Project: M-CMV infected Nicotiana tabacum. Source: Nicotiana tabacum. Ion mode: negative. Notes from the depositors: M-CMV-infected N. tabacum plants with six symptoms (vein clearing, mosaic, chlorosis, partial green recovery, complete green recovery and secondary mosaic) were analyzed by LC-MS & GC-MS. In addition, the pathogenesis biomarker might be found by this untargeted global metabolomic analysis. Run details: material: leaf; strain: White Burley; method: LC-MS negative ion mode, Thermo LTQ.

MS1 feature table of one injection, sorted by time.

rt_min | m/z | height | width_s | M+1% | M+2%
0.55 | 190.9 | 8.9e4 | 2 | 7 | 2
0.57 | 309.1 | 7.3e3 | 6 | - | -
0.59 | 194.9 | 1.9e5 | 4 | 4 | 8
0.59 | 266.2 | 3.4e4 | 3 | - | -
0.59 | 194.8 | 1.9e5 | 3 | 4 | 8
0.59 | 230.9 | 1.2e5 | 2 | 6 | -
0.59 | 115.2 | 5.9e4 | 3 | 5 | 22
0.59 | 307.0 | 9.5e3 | 4 | - | -
0.59 | 292.8 | 9.2e3 | 3 | - | -
0.60 | 132.9 | 5.1e6 | 3 | 4 | 1
0.60 | 266.8 | 1.3e5 | 3 | 10 | 6
0.60 | 275.0 | 1.0e5 | 3 | 10 | -
0.60 | 274.0 | 3.3e4 | 3 | - | -
0.61 | 103.1 | 3.4e4 | 3 | - | -
0.61 | 351.0 | 1.8e4 | 2 | 26 | -
0.61 | 145.0 | 1.3e4 | 2 | - | -
0.61 | 333.0 | 7.0e3 | 3 | - | -
0.61 | 314.8 | 7.0e3 | 3 | - | -
0.61 | 172.9 | 4.2e4 | 3 | 19 | 18
0.61 | 209.0 | 3.8e4 | 4 | - | -
0.61 | 146.0 | 3.6e4 | 2 | - | -
0.61 | 289.0 | 3.0e4 | 2 | 29 | -
0.61 | 305.0 | 1.9e4 | 2 | 14 | -
0.61 | 386.9 | 1.3e4 | 2 | 38 | -
0.61 | 232.9 | 1.2e4 | 4 | - | -
0.61 | 423.0 | 1.2e4 | 2 | 45 | -
0.61 | 288.0 | 8.7e3 | 1 | - | -
0.61 | 402.9 | 8.4e3 | 2 | - | -
0.61 | 253.0 | 8.3e3 | 2 | - | -
0.61 | 425.0 | 6.8e3 | 2 | - | -
0.62 | 96.9 | 3.8e5 | 2 | 3 | -
0.62 | 99.0 | 1.2e5 | 2 | 3 | -
0.62 | 191.0 | 1.1e5 | 2 | 9 | -
0.62 | 81.0 | 5.2e4 | 2 | - | -
0.62 | 83.0 | 1.7e4 | 2 | - | -
0.62 | 105.0 | 1.6e4 | 2 | - | -
0.62 | 228.9 | 1.2e4 | 2 | - | -
0.62 | 291.0 | 1.1e4 | 2 | 31 | -
0.62 | 189.0 | 1.1e4 | 1 | - | -
0.62 | 207.0 | 1.1e4 | 2 | - | -
0.62 | 222.8 | 9.9e3 | 2 | - | -
0.62 | 363.1 | 9.2e3 | 2 | - | -
0.62 | 346.9 | 8.5e3 | 2 | - | -
0.62 | 384.8 | 7.7e3 | 3 | - | -
0.62 | 323.0 | 7.5e3 | 1 | - | -
0.62 | 329.0 | 7.3e3 | 2 | - | -
0.62 | 352.9 | 6.7e3 | 2 | - | -
0.62 | 201.1 | 6.7e3 | 2 | - | -
0.62 | 300.9 | 6.7e3 | 2 | - | -
0.62 | 327.0 | 6.7e3 | 2 | - | -
0.62 | 357.0 | 6.7e3 | 2 | - | -
0.62 | 152.1 | 6.4e3 | 3 | - | -
0.62 | 355.0 | 6.4e3 | 2 | - | -
0.62 | 364.1 | 6.2e3 | 2 | - | -
0.62 | 153.0 | 6.2e3 | 2 | - | -
0.62 | 519.0 | 6.1e3 | 2 | - | -
0.62 | 259.0 | 5.8e3 | 2 | - | -
0.62 | 303.0 | 5.8e3 | 2 | - | -
0.62 | 497.9 | 5.7e3 | 2 | - | -
0.62 | 430.0 | 5.7e3 | 2 | - | -
0.62 | 326.1 | 5.6e3 | 1 | - | -
0.62 | 417.0 | 5.6e3 | 2 | - | -
0.62 | 484.0 | 5.5e3 | 4 | - | -
0.62 | 321.0 | 5.4e3 | 3 | - | -
0.62 | 361.0 | 5.4e3 | 4 | - | -
0.62 | 491.8 | 5.3e3 | 2 | - | -
0.62 | 446.0 | 5.3e3 | 2 | - | -
0.62 | 380.9 | 5.3e3 | 1 | - | -
0.62 | 515.0 | 5.1e3 | 2 | - | -
0.62 | 513.9 | 5.1e3 | 3 | - | -
0.62 | 368.8 | 5.0e3 | 2 | - | -
0.62 | 388.9 | 5.0e3 | 3 | - | -
0.62 | 409.0 | 5.0e3 | 3 | - | -
0.62 | 414.9 | 4.9e3 | 2 | - | -
0.63 | 110.9 | 1.2e4 | 2 | - | -
0.63 | 215.0 | 8.5e3 | 2 | - | -
0.63 | 264.9 | 8.2e3 | 3 | - | -
0.63 | 113.0 | 7.8e3 | 1 | - | -
0.63 | 199.0 | 6.7e3 | 2 | - | -
0.63 | 197.9 | 6.0e3 | 3 | - | -
0.63 | 246.9 | 5.9e3 | 6 | - | -
0.63 | 254.1 | 5.7e3 | 3 | - | -
0.63 | 338.9 | 5.6e3 | 3 | - | -
0.64 | 209.9 | 7.6e4 | 2 | 16 | 22
0.64 | 138.0 | 2.0e4 | 2 | 17 | -
0.64 | 183.0 | 9.5e3 | 3 | - | -
0.64 | 137.0 | 7.5e3 | 3 | - | -
0.64 | 120.1 | 6.6e3 | 2 | - | -
0.64 | 131.0 | 4.9e4 | 2 | - | -
0.64 | 135.9 | 3.6e4 | 2 | - | -
0.64 | 147.0 | 2.6e4 | 2 | - | -
0.64 | 226.0 | 2.2e4 | 2 | - | -
0.64 | 236.9 | 1.4e4 | 2 | - | -
0.64 | 238.9 | 8.6e3 | 2 | - | -
0.64 | 236.0 | 8.0e3 | 3 | - | -
0.64 | 337.9 | 7.4e3 | 2 | - | -
0.64 | 336.8 | 6.4e3 | 2 | - | -
0.64 | 235.0 | 5.6e3 | 2 | - | -
0.65 | 162.9 | 2.3e5 | 2 | 5 | 14
0.65 | 125.0 | 1.5e5 | 3 | 3 | -
0.65 | 162.0 | 1.1e5 | 2 | - | -
0.65 | 263.9 | 5.6e4 | 3 | - | -
0.65 | 262.9 | 3.6e4 | 2 | - | -
0.65 | 261.9 | 2.0e4 | 2 | - | -
0.65 | 364.9 | 2.0e4 | 3 | - | -
0.65 | 465.7 | 1.7e4 | 2 | - | -
0.65 | 464.6 | 1.5e4 | 2 | - | -
0.65 | 362.7 | 1.2e4 | 2 | - | -
0.65 | 265.9 | 9.6e3 | 2 | - | -
0.65 | 501.8 | 7.1e3 | 3 | - | -
0.65 | 467.9 | 6.7e3 | 3 | - | -
0.65 | 565.7 | 6.1e3 | 3 | - | -
0.65 | 400.7 | 5.8e3 | 4 | - | -
0.65 | 602.7 | 5.5e3 | 4 | - | -
0.65 | 299.9 | 5.5e3 | 2 | - | -
0.66 | 124.0 | 2.8e5 | 4 | - | -
0.66 | 108.0 | 1.3e4 | 4 | - | -
0.66 | 361.7 | 7.8e3 | 2 | - | -
0.66 | 502.9 | 5.4e3 | 3 | - | -
0.67 | 145.1 | 2.8e4 | 3 | - | -
0.67 | 287.0 | 9.9e3 | 2 | - | -
0.67 | 246.0 | 7.2e3 | 2 | - | -
0.67 | 249.1 | 1.6e5 | 2 | 8 | 5
0.67 | 248.1 | 2.9e4 | 2 | - | -
0.67 | 411.1 | 1.8e4 | 2 | - | -
0.67 | 123.2 | 1.7e4 | 2 | - | -
0.67 | 286.0 | 1.3e4 | 5 | - | -
0.67 | 332.1 | 1.3e4 | 1 | - | -
0.67 | 268.0 | 8.5e3 | 3 | - | -
0.67 | 410.1 | 8.2e3 | 3 | - | -
0.67 | 285.1 | 7.0e3 | 3 | - | -
0.67 | 279.9 | 5.8e3 | 5 | - | -
0.68 | 186.1 | 3.8e5 | 2 | 8 | 3
0.68 | 185.2 | 1.4e5 | 2 | - | -
0.68 | 191.0 | 9.7e4 | 2 | 10 | 6
0.68 | 222.1 | 8.5e4 | 2 | - | -
0.68 | 366.1 | 8.1e4 | 2 | 30 | 5
0.68 | 373.1 | 6.6e4 | 2 | 26 | 8
0.68 | 99.0 | 4.9e4 | 7 | - | -
0.68 | 232.1 | 4.7e4 | 3 | 15 | -
0.68 | 224.2 | 3.9e4 | 2 | - | -
0.68 | 184.2 | 2.9e4 | 2 | - | -
0.68 | 372.2 | 2.2e4 | 2 | - | -
0.68 | 221.2 | 1.8e4 | 2 | - | -
0.68 | 167.2 | 1.6e4 | 2 | - | -
0.68 | 105.0 | 1.5e4 | 3 | - | -
0.68 | 231.0 | 1.1e4 | 2 | - | -
0.68 | 129.1 | 9.7e3 | 9 | - | -
0.68 | 168.2 | 8.3e3 | 3 | - | -
0.68 | 371.0 | 8.1e3 | 3 | - | -
0.68 | 166.2 | 7.4e3 | 4 | - | -
0.68 | 117.1 | 6.9e3 | 9 | - | -
0.68 | 325.1 | 6.6e3 | 2 | - | -
0.68 | 342.1 | 6.3e3 | 3 | 37 | -
0.68 | 118.2 | 5.7e3 | 3 | - | -
0.68 | 104.1 | 5.6e3 | 4 | - | -
0.68 | 341.1 | 5.3e3 | 6 | - | -
0.69 | 179.0 | 5.9e5 | 2 | 7 | 2
0.69 | 133.0 | 1.1e5 | 5 | - | -
0.69 | 215.0 | 8.7e4 | 3 | 9 | -
0.69 | 225.1 | 4.0e4 | 3 | - | -
0.69 | 359.0 | 3.3e4 | 2 | 17 | -
0.69 | 217.1 | 3.2e4 | 2 | 11 | 18
0.69 | 89.1 | 3.2e4 | 6 | 12 | -
0.69 | 365.3 | 2.2e4 | 2 | - | -
0.69 | 404.0 | 2.1e4 | 3 | 19 | -
0.69 | 119.1 | 1.7e4 | 12 | - | -
0.69 | 143.1 | 1.6e4 | 3 | - | -
0.69 | 149.1 | 1.3e4 | 7 | - | -
0.69 | 387.9 | 9.4e3 | 2 | - | -
0.69 | 113.1 | 7.5e3 | 2 | - | -
0.69 | 612.8 | 6.2e3 | 6 | 26 | -
0.69 | 122.2 | 6.1e3 | 3 | - | -
0.69 | 426.0 | 5.6e3 | 3 | - | -
0.69 | 433.0 | 5.4e3 | 2 | - | -
0.69 | 434.9 | 5.3e3 | 3 | - | -
0.70 | 242.0 | 1.1e5 | 4 | 8 | 4
0.70 | 397.0 | 1.3e4 | 3 | 22 | -
0.70 | 151.2 | 5.7e3 | 4 | - | -
0.70 | 87.0 | 2.2e4 | 3 | - | -
0.70 | 207.1 | 5.7e3 | 4 | - | -
0.70 | 157.1 | 5.1e3 | 22 | - | -
0.71 | 278.9 | 2.0e4 | 4 | - | -
0.71 | 128.1 | 6.1e3 | 2 | - | -
0.73 | 91.0 | 3.7e4 | 6 | - | -
0.73 | 103.0 | 8.1e3 | 6 | - | -
0.73 | 137.0 | 6.9e3 | 4 | - | -
0.73 | 200.9 | 6.5e3 | 7 | - | -
0.73 | 160.9 | 9.0e4 | 8 | - | -
0.73 | 135.0 | 2.9e4 | 3 | - | -
0.73 | 260.7 | 2.8e4 | 7 | - | -
0.73 | 355.1 | 8.0e3 | 3 | - | -
0.73 | 298.8 | 7.4e3 | 6 | - | -
0.73 | 283.1 | 6.4e3 | 10 | - | -
0.73 | 354.1 | 5.6e3 | 3 | - | -
0.73 | 88.2 | 5.1e3 | 9 | - | -
0.74 | 114.1 | 5.9e3 | 2 | - | -
0.75 | 415.2 | 4.7e4 | 3 | 21 | -
0.75 | 260.2 | 1.4e4 | 3 | - | -
0.75 | 259.0 | 1.0e4 | 2 | - | -
